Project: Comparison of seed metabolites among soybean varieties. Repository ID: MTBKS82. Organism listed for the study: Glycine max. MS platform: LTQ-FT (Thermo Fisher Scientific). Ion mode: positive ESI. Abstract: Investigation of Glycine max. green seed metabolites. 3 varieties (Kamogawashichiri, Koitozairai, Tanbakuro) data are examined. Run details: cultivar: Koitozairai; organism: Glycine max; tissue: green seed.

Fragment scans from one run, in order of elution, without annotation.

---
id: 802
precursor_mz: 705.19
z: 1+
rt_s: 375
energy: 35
mass: [543.15, 544.16]
y: [100, 18]

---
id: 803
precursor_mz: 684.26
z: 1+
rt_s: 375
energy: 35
mass: [324.41, 325.06, 342.67, 343.31, 450.99, 486.77, 487.48, 504.03, 504.76, 505.47]
y: [7, 30, 11, 5, 2, 91, 2, 9, 100, 3]

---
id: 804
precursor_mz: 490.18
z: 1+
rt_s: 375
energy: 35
mass: [148.14, 360.14, 378.03]
y: [100, 3, 3]

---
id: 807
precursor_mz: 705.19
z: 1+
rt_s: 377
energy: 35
mass: [543.17, 544.22]
y: [100, 14]

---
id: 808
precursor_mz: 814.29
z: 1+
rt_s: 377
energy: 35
mass: [288.72, 324.35, 325.03, 326.03, 342.79, 486.88, 488.05, 504.31, 504.93, 505.68, 506.40, 652.06, 666.12, 680.91, 682.11, 694.83, 701.73, 730.02, 738.25, 738.91, 790.44, 794.76]
y: [5, 9, 66, 10, 22, 100, 5, 5, 37, 4, 5, 29, 5, 11, 6, 5, 5, 4, 14, 15, 5, 5]

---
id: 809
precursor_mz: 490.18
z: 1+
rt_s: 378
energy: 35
mass: [148.09, 378.16]
y: [100, 3]

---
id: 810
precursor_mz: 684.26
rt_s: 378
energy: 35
mass: [240.87, 324.97, 342.35, 343.00, 486.32, 486.95, 504.29, 504.96, 520.80, 648.68]
y: [2, 28, 4, 5, 11, 90, 11, 100, 3, 3]

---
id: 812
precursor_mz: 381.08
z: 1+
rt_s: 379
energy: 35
mass: [201.03, 219.11, 289.80, 311.95, 312.94, 314.04]
y: [5, 3, 4, 100, 16, 10]

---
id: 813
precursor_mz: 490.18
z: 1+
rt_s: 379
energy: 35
mass: [148.05, 360.08, 378.04]
y: [100, 2, 2]

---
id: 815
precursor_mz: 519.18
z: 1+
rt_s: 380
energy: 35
mass: [177.14]
y: [100]

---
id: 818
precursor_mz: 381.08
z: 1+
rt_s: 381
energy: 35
mass: [201.09, 219.19, 311.93, 312.97, 314.03]
y: [8, 5, 100, 12, 9]

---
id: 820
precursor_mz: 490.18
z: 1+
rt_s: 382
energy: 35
mass: [146.13, 147.09, 148.13]
y: [2, 4, 100]

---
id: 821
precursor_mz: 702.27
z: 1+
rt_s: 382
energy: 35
mass: [215.43, 243.25, 244.16, 245.40, 253.36, 288.98, 302.28, 303.56, 325.06, 343.01, 355.98, 360.30, 360.97, 375.63, 504.46, 522.10, 522.79, 532.07, 538.85]
y: [4, 70, 8, 10, 4, 6, 100, 19, 4, 15, 3, 20, 11, 2, 10, 7, 6, 9, 2]

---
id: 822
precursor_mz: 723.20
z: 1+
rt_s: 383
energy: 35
mass: [381.20, 416.51, 560.40]
y: [100, 2, 4]

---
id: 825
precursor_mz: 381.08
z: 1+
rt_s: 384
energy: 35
mass: [201.10, 219.11, 310.00, 311.15, 312.04, 313.08, 314.10]
y: [6, 4, 2, 7, 100, 11, 9]

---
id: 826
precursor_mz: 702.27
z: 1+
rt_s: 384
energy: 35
mass: [243.39, 302.36, 303.22, 324.86, 342.65, 359.21, 359.96, 360.78, 505.00, 521.89, 648.63]
y: [100, 91, 18, 13, 48, 6, 17, 15, 33, 17, 10]

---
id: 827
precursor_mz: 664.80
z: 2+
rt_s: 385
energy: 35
mass: [210.12, 322.46, 338.95, 493.53, 536.69, 551.31]
y: [3, 68, 4, 100, 3, 5]

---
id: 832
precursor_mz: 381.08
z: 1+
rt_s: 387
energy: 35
mass: [201.07, 219.09, 311.98, 313.06, 314.00]
y: [5, 5, 100, 11, 9]

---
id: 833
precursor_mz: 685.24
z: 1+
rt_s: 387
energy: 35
mass: [258.88, 288.12, 288.97, 324.51, 325.13, 325.95, 341.97, 342.93, 360.05, 361.20, 397.55, 434.15, 451.25, 486.68, 487.41, 501.76, 503.86, 504.73, 525.06, 594.72, 648.71, 666.83]
y: [3, 11, 24, 12, 97, 4, 17, 45, 4, 5, 3, 7, 3, 100, 22, 3, 20, 54, 25, 5, 50, 9]

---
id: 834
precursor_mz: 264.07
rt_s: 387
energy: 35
mass: [200.13, 228.15, 246.10]
y: [2, 23, 100]

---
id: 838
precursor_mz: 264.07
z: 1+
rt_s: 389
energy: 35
mass: [228.20, 246.12]
y: [24, 100]

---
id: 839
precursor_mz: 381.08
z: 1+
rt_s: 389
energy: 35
mass: [201.10, 219.13, 310.27, 311.33, 312.04, 313.00, 314.12]
y: [8, 7, 3, 16, 100, 19, 15]

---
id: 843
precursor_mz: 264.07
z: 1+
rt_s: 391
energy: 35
mass: [228.07, 246.03]
y: [24, 100]

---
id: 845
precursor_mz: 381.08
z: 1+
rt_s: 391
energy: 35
mass: [201.00, 219.11, 310.13, 311.94, 313.00, 314.11]
y: [7, 4, 4, 100, 21, 12]

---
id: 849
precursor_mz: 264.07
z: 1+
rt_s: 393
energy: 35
mass: [228.15, 246.08]
y: [25, 100]

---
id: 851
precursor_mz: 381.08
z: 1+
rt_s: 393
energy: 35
mass: [201.08, 204.18, 219.01, 311.16, 312.00, 313.05, 314.00]
y: [5, 2, 8, 6, 100, 19, 11]

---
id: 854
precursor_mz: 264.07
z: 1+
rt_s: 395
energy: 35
mass: [228.09, 246.09]
y: [26, 100]

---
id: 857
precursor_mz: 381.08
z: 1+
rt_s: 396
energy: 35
mass: [201.15, 204.15, 219.13, 311.94, 313.01, 314.06]
y: [3, 3, 3, 100, 10, 10]

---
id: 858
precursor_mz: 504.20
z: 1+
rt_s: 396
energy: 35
mass: [144.10, 161.33, 162.07, 288.88, 325.00]
y: [6, 15, 100, 3, 15]

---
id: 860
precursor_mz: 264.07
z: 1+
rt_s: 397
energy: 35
mass: [228.11, 246.08]
y: [25, 100]

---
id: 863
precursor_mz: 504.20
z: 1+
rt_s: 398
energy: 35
mass: [144.24, 161.12, 162.11, 325.07]
y: [5, 10, 100, 8]

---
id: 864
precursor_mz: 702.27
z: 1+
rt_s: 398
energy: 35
mass: [276.84, 324.06, 325.11, 342.56, 360.26, 375.40, 436.18, 504.65, 522.29, 570.91]
y: [34, 4, 43, 21, 100, 23, 6, 22, 63, 51]

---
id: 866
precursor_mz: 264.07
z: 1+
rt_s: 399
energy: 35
mass: [228.07, 246.08]
y: [26, 100]

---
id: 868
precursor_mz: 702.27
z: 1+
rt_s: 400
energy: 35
mass: [247.27, 275.13, 310.32, 324.79, 337.35, 342.94, 360.14, 361.03, 431.03, 447.30, 505.21, 522.43]
y: [11, 18, 7, 46, 10, 53, 83, 17, 6, 22, 34, 100]

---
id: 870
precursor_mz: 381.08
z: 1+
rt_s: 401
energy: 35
mass: [200.95, 219.19, 311.39, 312.06, 313.11, 314.09]
y: [4, 4, 21, 100, 18, 13]

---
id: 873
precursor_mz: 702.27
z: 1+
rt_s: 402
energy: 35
mass: [289.04, 307.16, 314.63, 324.82, 342.80, 359.99, 361.03, 453.16, 504.84, 522.02, 522.81, 532.07, 624.61]
y: [29, 16, 10, 100, 86, 72, 5, 5, 40, 90, 20, 40, 8]

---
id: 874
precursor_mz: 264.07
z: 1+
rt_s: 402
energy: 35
mass: [228.07, 246.05]
y: [25, 100]

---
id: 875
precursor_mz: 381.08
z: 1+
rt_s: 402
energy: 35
mass: [201.03, 219.14, 311.17, 311.99, 313.04, 314.12]
y: [5, 2, 14, 100, 14, 14]

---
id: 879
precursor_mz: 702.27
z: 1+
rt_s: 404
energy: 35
mass: [324.83, 342.86, 357.30, 359.55, 360.43, 361.23, 396.93, 417.21, 465.96, 486.74, 519.24, 521.32, 522.60, 523.29, 562.42]
y: [41, 35, 14, 100, 61, 13, 6, 17, 9, 28, 11, 9, 9, 6, 25]

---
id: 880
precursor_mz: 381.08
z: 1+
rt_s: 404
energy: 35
mass: [201.19, 219.10, 311.94, 313.03, 314.12]
y: [5, 4, 100, 14, 11]

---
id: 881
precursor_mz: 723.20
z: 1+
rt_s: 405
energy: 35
mass: [381.14, 591.68, 692.46, 705.54]
y: [100, 4, 3, 2]

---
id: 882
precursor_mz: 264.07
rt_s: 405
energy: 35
mass: [228.03, 246.03]
y: [29, 100]

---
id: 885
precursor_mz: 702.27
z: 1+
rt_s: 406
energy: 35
mass: [258.84, 302.30, 306.72, 324.77, 342.97, 355.50, 359.75, 360.77, 374.46, 487.40, 503.62, 504.98, 522.27, 570.59]
y: [10, 7, 16, 66, 98, 14, 34, 7, 13, 9, 16, 72, 100, 13]

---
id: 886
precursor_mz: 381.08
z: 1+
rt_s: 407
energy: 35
mass: [201.09, 219.05, 311.98, 313.02, 314.05]
y: [3, 3, 100, 16, 9]

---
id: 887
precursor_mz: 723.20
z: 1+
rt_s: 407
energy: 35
mass: [342.91, 381.28, 419.46, 597.52, 704.70]
y: [4, 100, 2, 3, 5]

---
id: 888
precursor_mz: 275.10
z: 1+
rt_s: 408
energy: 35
mass: [94.20, 138.12, 139.21, 152.09, 153.13, 187.23, 231.21]
y: [7, 100, 8, 42, 4, 3, 11]

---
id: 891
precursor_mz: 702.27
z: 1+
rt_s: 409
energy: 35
mass: [197.95, 243.46, 246.35, 325.05, 343.04, 358.20, 359.17, 360.12, 361.09, 431.94, 484.95, 503.83, 532.46, 570.95, 593.23, 608.37, 615.23]
y: [4, 16, 22, 38, 29, 35, 100, 89, 49, 5, 5, 48, 28, 15, 3, 4, 4]

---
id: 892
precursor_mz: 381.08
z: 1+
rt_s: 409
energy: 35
mass: [201.01, 219.01, 311.93, 313.00, 314.01]
y: [3, 2, 100, 13, 10]

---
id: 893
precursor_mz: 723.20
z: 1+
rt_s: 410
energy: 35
mass: [358.19, 359.26, 361.22, 381.12, 440.82, 521.33, 557.96, 559.29, 679.96]
y: [11, 11, 4, 100, 2, 4, 4, 5, 7]

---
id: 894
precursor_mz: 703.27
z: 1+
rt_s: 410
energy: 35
mass: [243.48, 288.98, 324.95, 342.46, 343.08, 344.13, 359.24, 360.06, 361.03, 362.47, 443.20, 451.22, 489.68, 521.35, 522.89, 525.27, 530.79, 533.08, 542.75, 543.38, 590.96, 605.14]
y: [9, 34, 58, 50, 34, 12, 5, 75, 11, 38, 27, 40, 7, 25, 51, 10, 9, 100, 7, 6, 18, 29]

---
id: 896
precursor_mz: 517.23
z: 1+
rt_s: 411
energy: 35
mass: [175.26]
y: [100]

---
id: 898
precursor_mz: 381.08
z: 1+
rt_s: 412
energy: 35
mass: [175.23, 311.93, 312.99, 314.03]
y: [2, 100, 14, 9]

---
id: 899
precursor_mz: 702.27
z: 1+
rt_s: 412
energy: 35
mass: [243.39, 245.98, 272.16, 288.80, 307.14, 310.23, 312.17, 316.97, 324.95, 342.72, 358.31, 359.17, 487.23, 493.39, 504.39, 522.34, 555.29, 588.21, 682.73, 685.48]
y: [22, 33, 7, 14, 52, 11, 12, 8, 11, 47, 100, 74, 24, 10, 16, 37, 6, 56, 34, 27]

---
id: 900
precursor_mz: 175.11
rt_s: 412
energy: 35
mass: [70.07, 112.07, 113.08, 115.16, 116.17, 129.07, 130.14, 140.11, 157.16, 158.21]
y: [3, 100, 6, 3, 2, 62, 5, 3, 22, 3]

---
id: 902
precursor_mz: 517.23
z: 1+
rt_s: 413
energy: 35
mass: [174.16, 175.15]
y: [11, 100]

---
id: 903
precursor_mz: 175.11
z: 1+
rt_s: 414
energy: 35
mass: [70.20, 112.09, 113.15, 116.22, 129.01, 130.13, 140.19, 157.13, 158.16]
y: [4, 100, 7, 3, 64, 4, 2, 18, 4]

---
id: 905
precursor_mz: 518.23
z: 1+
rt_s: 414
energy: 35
mass: [174.30, 175.13, 176.15]
y: [12, 100, 5]

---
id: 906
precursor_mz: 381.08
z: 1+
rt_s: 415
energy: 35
mass: [175.15, 219.05, 311.92, 312.99, 314.02]
y: [2, 2, 100, 12, 8]

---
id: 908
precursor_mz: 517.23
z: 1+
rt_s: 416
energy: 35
mass: [174.12, 175.16]
y: [100, 20]

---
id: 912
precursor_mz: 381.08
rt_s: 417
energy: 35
mass: [174.11, 311.92, 312.98, 314.09, 316.21, 362.14]
y: [6, 100, 15, 9, 4, 3]
